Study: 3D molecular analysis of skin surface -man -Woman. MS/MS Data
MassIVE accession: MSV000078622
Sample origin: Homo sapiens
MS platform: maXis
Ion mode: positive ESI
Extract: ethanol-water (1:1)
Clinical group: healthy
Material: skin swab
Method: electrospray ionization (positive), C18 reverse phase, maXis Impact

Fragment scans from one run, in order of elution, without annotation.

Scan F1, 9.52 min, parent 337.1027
30-100%: m/z 97.0641 / 103.9593 / 210.8177 / 225.1174 / 254.7716 / 262.8951 / 320.3016 / 321.3033 / 322.3174 / 335.2075

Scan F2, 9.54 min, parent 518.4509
30-100%: m/z 515.3727 / 518.4552
5-30%: m/z 278.1456 / 321.0219 / 438.0341 / 513.9703 / 515.1622 / 515.2480 / 515.5463 / 516.3762

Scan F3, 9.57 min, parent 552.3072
30-100%: m/z 142.9397 / 511.2877 / 512.2869
5-30%: m/z 112.9365 / 143.9378 / 144.9328 / 399.4458 / 441.3144 / 548.6677 / 550.6340

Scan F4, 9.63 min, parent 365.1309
30-100%: m/z 90.9762 / 138.0582 / 158.9663 / 169.0065 / 184.8907 / 187.1492 / 226.9543 / 294.9325 / 295.0829 / 363.2663

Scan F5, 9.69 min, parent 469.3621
30-100%: m/z 469.3669
5-30%: m/z 132.9972 / 225.0779 / 252.0839 / 364.7607 / 386.1824 / 451.2227 / 466.3607 / 467.3801 / 467.7888

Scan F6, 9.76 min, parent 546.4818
30-100%: m/z 184.8951 / 226.9539 / 270.9813 / 288.1850 / 405.1567 / 510.1126 / 544.4744 / 546.4867
5-30%: m/z 135.0062 / 290.7484

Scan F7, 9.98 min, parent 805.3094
30-100%: m/z 100.9453 / 341.1140 / 368.7747 / 430.9078 / 453.1615 / 517.3945 / 626.7460 / 801.5740 / 803.5944 / 803.6716

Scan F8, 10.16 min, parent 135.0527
30-100%: m/z 93.0510 / 106.9903 / 115.9696 / 117.9570 / 121.0882 / 129.9392
5-30%: m/z 99.9459 / 119.9628 / 122.0889

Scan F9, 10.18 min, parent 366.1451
30-100%: m/z 171.1339 / 199.2164 / 256.9386 / 292.9550 / 297.7266 / 305.1491 / 325.3282 / 340.8563 / 342.8434 / 366.1423

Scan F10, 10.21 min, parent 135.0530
30-100%: m/z 115.9601 / 116.0666 / 117.9612 / 135.0533
0-5%: m/z 77.9453

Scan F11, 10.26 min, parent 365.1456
30-100%: m/z 251.2188 / 253.9138 / 293.8485 / 322.3092 / 330.8697 / 332.1416 / 335.9832 / 337.8939 / 344.9032 / 353.1393
